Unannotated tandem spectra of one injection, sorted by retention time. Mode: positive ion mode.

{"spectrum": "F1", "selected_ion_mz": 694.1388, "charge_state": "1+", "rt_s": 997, "Mz": [289.0509, 319.9996, 505.9549, 506.0531, 506.1866, 508.3243, 511.0646, 600.0945, 617.9874, 694.1324], "i": [141, 50, 116, 1000, 67, 111, 59, 826, 127, 939]}

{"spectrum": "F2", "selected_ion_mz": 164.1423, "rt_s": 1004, "Mz": [59.0483, 134.0939, 134.1682, 135.1079, 164.1412], "i": [915, 636, 51, 531, 1000]}

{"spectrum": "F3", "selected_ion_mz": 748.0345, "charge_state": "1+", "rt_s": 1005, "Mz": [298.9134, 429.9402, 437.2368, 448.9662, 543.9737, 574.0020, 581.9520, 635.9540, 675.9697, 693.9728, 696.6614, 748.0280], "i": [97, 165, 172, 89, 310, 54, 76, 185, 339, 1000, 79, 783]}

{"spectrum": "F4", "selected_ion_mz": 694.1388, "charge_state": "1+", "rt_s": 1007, "Mz": [430.0172, 505.8948, 506.0602, 600.0883, 600.2217, 649.3289, 694.1385], "i": [72, 69, 791, 299, 100, 34, 1000]}

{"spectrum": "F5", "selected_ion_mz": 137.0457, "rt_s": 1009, "Mz": [119.0333, 137.0442], "i": [308, 1000]}

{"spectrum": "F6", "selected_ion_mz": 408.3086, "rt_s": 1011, "Mz": [81.0172, 136.0762, 150.0852, 178.1129, 206.1481, 221.1833, 225.0792, 320.2030], "i": [1000, 278, 56, 465, 97, 423, 70, 78]}

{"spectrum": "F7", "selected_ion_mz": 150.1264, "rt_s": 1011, "Mz": [114.0866, 122.0801, 135.1008, 150.1274], "i": [14, 134, 118, 1000]}

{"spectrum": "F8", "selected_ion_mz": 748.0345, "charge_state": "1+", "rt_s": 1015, "Mz": [92.0309, 101.0271, 181.0017, 429.9514, 611.0751, 675.9687, 687.3761, 693.9857, 694.9739, 729.4321, 748.0336], "i": [57, 252, 51, 108, 52, 171, 61, 1000, 95, 59, 144]}

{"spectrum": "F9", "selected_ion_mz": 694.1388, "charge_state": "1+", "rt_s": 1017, "Mz": [288.0840, 335.9753, 506.0544, 507.0499, 600.0976, 601.0833, 694.1413], "i": [212, 159, 967, 152, 927, 63, 1000]}

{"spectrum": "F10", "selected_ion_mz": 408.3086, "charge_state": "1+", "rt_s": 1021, "Mz": [81.0168, 86.0310, 86.0558, 143.0266, 250.1834], "i": [1000, 99, 44, 167, 353]}

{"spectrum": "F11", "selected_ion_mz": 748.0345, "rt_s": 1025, "Mz": [244.9161, 245.9273, 257.9432, 280.9156, 419.9854, 431.9323, 449.9469, 541.9704, 581.9560, 675.9645, 693.9985, 698.4273, 720.0093, 729.4117, 748.0279], "i": [53, 57, 71, 92, 82, 60, 121, 119, 81, 40, 1000, 78, 55, 52, 204]}

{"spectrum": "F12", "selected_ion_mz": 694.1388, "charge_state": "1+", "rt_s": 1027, "Mz": [309.2763, 430.0303, 506.0581, 506.6155, 600.0980, 685.1389, 694.1350], "i": [48, 354, 271, 84, 1000, 40, 708]}

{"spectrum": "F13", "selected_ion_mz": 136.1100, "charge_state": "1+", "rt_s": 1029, "Mz": [121.0878, 136.1105], "i": [59, 1000]}

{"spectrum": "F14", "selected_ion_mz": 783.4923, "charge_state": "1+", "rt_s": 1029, "Mz": [66.9328, 121.0428, 255.1624, 495.2611, 495.3765, 749.3799], "i": [79, 242, 368, 1000, 73, 237]}

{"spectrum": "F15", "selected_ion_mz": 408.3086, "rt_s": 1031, "Mz": [81.0199, 94.0213, 108.0428, 133.0839, 137.0801, 178.1163], "i": [1000, 301, 480, 220, 693, 418]}

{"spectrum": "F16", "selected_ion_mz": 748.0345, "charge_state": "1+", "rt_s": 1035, "Mz": [161.0369, 213.0144, 236.9711, 319.9296, 319.9934, 337.9351, 349.9242, 369.9298, 449.9597, 523.9407, 561.9683, 675.9678, 693.9863, 748.0247], "i": [82, 75, 223, 266, 81, 466, 137, 429, 118, 120, 68, 68, 1000, 556]}

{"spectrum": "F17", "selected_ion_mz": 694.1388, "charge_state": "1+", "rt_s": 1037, "Mz": [69.0647, 245.2315, 275.0570, 506.0551, 506.1897, 600.0948], "i": [51, 99, 80, 1000, 87, 399]}

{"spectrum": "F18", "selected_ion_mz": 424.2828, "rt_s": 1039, "Mz": [53.1111, 89.0620, 99.1196], "i": [40, 350, 1000]}

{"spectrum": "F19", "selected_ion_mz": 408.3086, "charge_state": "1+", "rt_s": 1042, "Mz": [81.0194, 122.0517, 192.1331, 221.1693], "i": [1000, 67, 328, 87]}

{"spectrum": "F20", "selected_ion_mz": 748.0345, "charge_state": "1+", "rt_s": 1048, "Mz": [299.9185, 305.0941, 332.9343, 500.2352, 523.9384, 561.9747, 563.9500, 675.9619, 693.9781, 694.9803, 729.3870], "i": [96, 259, 49, 80, 160, 159, 49, 161, 1000, 189, 127]}

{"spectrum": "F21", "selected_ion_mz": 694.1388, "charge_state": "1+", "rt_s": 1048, "Mz": [122.0105, 122.0605, 431.0099, 506.0628, 600.0630, 600.1105, 642.6098, 694.1407], "i": [80, 39, 77, 639, 242, 156, 26, 1000]}

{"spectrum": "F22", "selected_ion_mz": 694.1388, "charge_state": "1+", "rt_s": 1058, "Mz": [269.9529, 365.1933, 413.0069, 506.0458, 600.0915, 601.2849, 694.1365], "i": [306, 172, 99, 601, 1000, 43, 559]}

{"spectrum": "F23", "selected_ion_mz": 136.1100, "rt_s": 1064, "Mz": [51.0190, 119.0363, 136.1099], "i": [135, 81, 1000]}

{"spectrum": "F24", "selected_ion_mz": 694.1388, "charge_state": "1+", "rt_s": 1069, "Mz": [370.0347, 425.4986, 506.0620, 600.1071, 600.1922, 600.2820, 601.0835], "i": [177, 55, 1000, 759, 313, 44, 111]}

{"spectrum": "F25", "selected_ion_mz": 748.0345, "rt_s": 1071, "Mz": [85.0735, 129.9353, 245.9483, 328.9582, 335.9476, 359.9474, 432.9225, 449.9579, 563.9619, 581.9794, 582.0637, 655.9804, 675.9705, 676.8347, 693.7134, 693.9855], "i": [134, 1000, 291, 545, 160, 592, 120, 376, 131, 150, 75, 830, 133, 169, 50, 920]}

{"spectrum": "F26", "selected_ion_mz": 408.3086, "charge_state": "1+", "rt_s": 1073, "Mz": [81.0204, 94.0299, 94.0855, 143.0284, 164.1204, 171.1105], "i": [1000, 470, 43, 159, 534, 41]}

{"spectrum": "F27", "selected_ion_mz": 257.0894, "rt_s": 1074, "Mz": [119.7295, 121.0467, 137.0363], "i": [134, 534, 1000]}

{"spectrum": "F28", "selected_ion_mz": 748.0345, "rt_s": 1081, "Mz": [57.0682, 65.0174, 215.9626, 337.9492, 347.8815, 488.2732, 543.9625, 548.2818, 655.9947, 675.9695, 693.9906, 748.0291], "i": [471, 565, 272, 105, 48, 105, 106, 41, 316, 222, 1000, 293]}

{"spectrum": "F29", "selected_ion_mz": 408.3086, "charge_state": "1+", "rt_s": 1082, "Mz": [81.0192, 89.0624, 94.0211, 103.0300, 178.1141, 216.8503, 250.1723], "i": [890, 60, 609, 51, 1000, 43, 366]}

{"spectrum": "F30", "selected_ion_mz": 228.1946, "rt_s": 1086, "Mz": [81.0713, 91.0513, 95.0821, 101.0540, 107.0829, 133.0910], "i": [887, 165, 891, 1000, 398, 483]}

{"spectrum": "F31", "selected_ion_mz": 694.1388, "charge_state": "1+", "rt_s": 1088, "Mz": [161.1338, 210.0251, 214.0402, 413.0009, 430.0129, 506.0541, 572.9984, 600.1052, 601.0743, 694.1359], "i": [77, 172, 237, 121, 195, 400, 47, 621, 50, 1000]}

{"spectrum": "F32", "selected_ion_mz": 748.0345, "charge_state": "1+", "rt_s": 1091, "Mz": [133.0853, 236.9565, 635.9531, 676.9640, 693.9847, 748.0316], "i": [51, 77, 127, 87, 1000, 166]}

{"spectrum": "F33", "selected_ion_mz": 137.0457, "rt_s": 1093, "Mz": [137.0505, 137.1119], "i": [1000, 221]}

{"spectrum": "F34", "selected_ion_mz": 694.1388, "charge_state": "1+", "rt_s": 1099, "Mz": [133.1534, 231.0171, 506.0588, 581.6074, 600.0946, 694.1359], "i": [56, 59, 373, 41, 1000, 775]}

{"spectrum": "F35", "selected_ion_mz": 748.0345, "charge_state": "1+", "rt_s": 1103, "Mz": [266.7667, 293.1818, 317.9447, 543.9529, 563.9373, 592.0168, 632.3417, 655.9325, 693.9822, 748.0276], "i": [50, 150, 417, 608, 65, 66, 77, 284, 1000, 389]}

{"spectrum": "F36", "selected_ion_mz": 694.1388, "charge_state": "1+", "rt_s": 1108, "Mz": [181.0041, 412.0034, 414.9844, 430.0152, 506.0523, 600.0961, 694.1455], "i": [180, 45, 39, 108, 714, 941, 1000]}

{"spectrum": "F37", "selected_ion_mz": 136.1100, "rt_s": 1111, "Mz": [94.0335, 121.0873, 136.1110], "i": [123, 52, 1000]}

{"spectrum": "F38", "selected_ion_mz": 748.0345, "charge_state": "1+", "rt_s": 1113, "Mz": [211.9937, 226.9044, 267.9866, 320.9091, 357.9581, 439.9896, 460.9850, 515.2699, 561.9608, 563.9614, 574.3400, 675.9676, 676.9327, 693.9995, 729.4586], "i": [305, 123, 237, 298, 367, 254, 74, 104, 512, 225, 52, 463, 107, 1000, 371]}

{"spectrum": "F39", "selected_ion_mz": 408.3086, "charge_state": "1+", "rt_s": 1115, "Mz": [81.0162, 89.0572, 94.0272, 109.0518], "i": [484, 1000, 725, 317]}

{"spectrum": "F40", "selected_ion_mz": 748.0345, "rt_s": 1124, "Mz": [228.9092, 348.9645, 541.9598, 675.9717, 693.9943], "i": [122, 105, 164, 673, 1000]}

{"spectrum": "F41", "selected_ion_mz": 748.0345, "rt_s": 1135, "Mz": [174.9412, 317.9249, 328.9591, 349.9378, 451.9444, 471.9307, 543.9371, 551.3186, 563.9613, 581.9717, 675.9977, 693.9897, 748.0289], "i": [190, 116, 90, 222, 260, 90, 112, 163, 193, 127, 301, 1000, 260]}

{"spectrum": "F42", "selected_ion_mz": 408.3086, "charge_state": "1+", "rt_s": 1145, "Mz": [81.0184, 81.0848, 94.0269, 192.1301, 323.0734], "i": [1000, 63, 647, 168, 248]}

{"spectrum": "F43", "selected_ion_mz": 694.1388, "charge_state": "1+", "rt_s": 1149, "Mz": [107.9620, 186.0442, 213.0577, 506.0506, 600.0920, 601.9183, 694.1286], "i": [48, 146, 134, 738, 1000, 52, 591]}

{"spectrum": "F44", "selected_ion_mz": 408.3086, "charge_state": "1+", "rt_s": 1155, "Mz": [133.0863, 143.0278, 143.0847, 150.0832, 206.1048, 266.1827], "i": [1000, 506, 51, 125, 174, 103]}

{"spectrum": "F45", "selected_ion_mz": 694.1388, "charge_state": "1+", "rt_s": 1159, "Mz": [309.0223, 412.0021, 506.0566, 600.0957], "i": [49, 102, 205, 1000]}

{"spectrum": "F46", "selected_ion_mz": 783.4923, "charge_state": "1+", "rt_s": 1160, "Mz": [121.0513, 439.1959, 482.7879, 495.2613, 551.3093], "i": [1000, 112, 42, 260, 357]}

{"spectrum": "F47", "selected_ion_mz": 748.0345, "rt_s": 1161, "Mz": [55.0535, 116.0523, 125.9418, 300.9312, 314.9804, 451.9436, 521.9424, 541.9540, 655.9669, 675.9973, 693.9824, 729.4181, 729.5219], "i": [185, 224, 98, 406, 188, 476, 268, 249, 138, 61, 1000, 319, 53]}

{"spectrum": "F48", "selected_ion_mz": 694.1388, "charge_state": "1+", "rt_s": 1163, "Mz": [506.0596, 507.0330, 600.0968, 601.0822, 694.1378], "i": [1000, 122, 840, 222, 757]}

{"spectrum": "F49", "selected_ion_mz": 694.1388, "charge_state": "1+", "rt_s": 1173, "Mz": [506.0561, 600.0940, 694.1313], "i": [1000, 622, 353]}

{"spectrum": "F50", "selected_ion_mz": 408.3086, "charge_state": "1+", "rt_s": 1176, "Mz": [81.0187, 95.8908, 164.0990, 250.1783], "i": [1000, 92, 232, 455]}

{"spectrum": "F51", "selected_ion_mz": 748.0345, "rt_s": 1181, "Mz": [319.9231, 348.9460, 411.9335, 513.9653, 561.9565, 564.9426, 635.9549, 675.9689, 676.9129, 693.9921, 730.4252], "i": [89, 314, 47, 136, 105, 51, 53, 325, 77, 1000, 113]}

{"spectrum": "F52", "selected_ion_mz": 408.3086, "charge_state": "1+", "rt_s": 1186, "Mz": [81.0163, 94.0294, 114.9245, 136.0702, 151.0894, 178.1134], "i": [504, 1000, 41, 138, 98, 335]}

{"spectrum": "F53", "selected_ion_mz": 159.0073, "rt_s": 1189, "Mz": [64.9731, 85.7817, 89.6377], "i": [1000, 888, 399]}

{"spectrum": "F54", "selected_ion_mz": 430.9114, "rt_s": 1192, "Mz": [64.9786, 158.9553], "i": [834, 1000]}

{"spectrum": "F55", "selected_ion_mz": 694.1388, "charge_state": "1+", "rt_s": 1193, "Mz": [205.1577, 233.2735, 412.0206, 415.0135, 506.0604, 600.1061, 694.1394], "i": [457, 174, 418, 75, 1000, 752, 406]}

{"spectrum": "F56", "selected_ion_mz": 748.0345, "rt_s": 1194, "Mz": [107.0813, 245.1812, 317.9283, 409.9351, 543.9452, 675.9876, 693.9893], "i": [45, 238, 51, 67, 140, 52, 1000]}

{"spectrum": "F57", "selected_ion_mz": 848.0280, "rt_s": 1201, "Mz": [327.9735, 359.9303, 563.9106, 675.9649, 716.0315, 807.9781, 808.2615, 808.9954], "i": [230, 114, 321, 167, 49, 1000, 49, 119]}

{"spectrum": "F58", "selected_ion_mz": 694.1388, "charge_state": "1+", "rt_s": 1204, "Mz": [198.0553, 282.1546, 347.7925, 351.0374, 506.0453, 507.1471, 600.0995, 601.1002], "i": [93, 46, 64, 88, 376, 45, 1000, 89]}

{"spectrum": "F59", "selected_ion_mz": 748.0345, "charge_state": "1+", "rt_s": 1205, "Mz": [158.9580, 181.0823, 267.9220, 268.0166, 381.1664, 449.9517, 523.9289, 543.9550, 553.9968, 635.9597, 655.9775, 675.9723, 693.9753, 694.1434, 694.5710], "i": [93, 232, 533, 55, 81, 774, 85, 124, 195, 153, 321, 638, 1000, 45, 62]}

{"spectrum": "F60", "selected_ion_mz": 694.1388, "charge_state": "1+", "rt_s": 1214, "Mz": [320.9740, 506.0480, 600.1001, 694.1343], "i": [103, 107, 1000, 552]}

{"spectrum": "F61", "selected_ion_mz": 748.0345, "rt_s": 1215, "Mz": [92.0302, 143.9774, 246.9218, 263.7669, 411.1424, 431.9248, 449.9433, 469.2081, 469.9439, 564.9371, 621.2396, 693.9977], "i": [156, 156, 508, 46, 219, 340, 285, 148, 769, 205, 56, 1000]}

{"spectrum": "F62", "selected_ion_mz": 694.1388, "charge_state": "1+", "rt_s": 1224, "Mz": [206.1980, 214.0300, 305.0455, 506.0460, 600.0972, 694.1374], "i": [383, 44, 145, 876, 1000, 422]}

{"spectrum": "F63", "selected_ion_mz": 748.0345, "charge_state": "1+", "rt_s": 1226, "Mz": [296.9176, 423.8108, 449.9538, 541.9579, 563.9462, 633.3519, 675.9756, 676.9991, 693.9852, 715.4058, 748.0264], "i": [212, 53, 159, 57, 743, 47, 76, 37, 625, 168, 1000]}

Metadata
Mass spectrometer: 6530A Q-TOF LC/MS
Preparation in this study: Standards analysed by LC-MS/MS on an Agilent 6530A Q-TOF with collision energies of 10, 20 and 30 eV.
Run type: standard
Study: Schizokinen and its analogues - MS2 - molecular networking
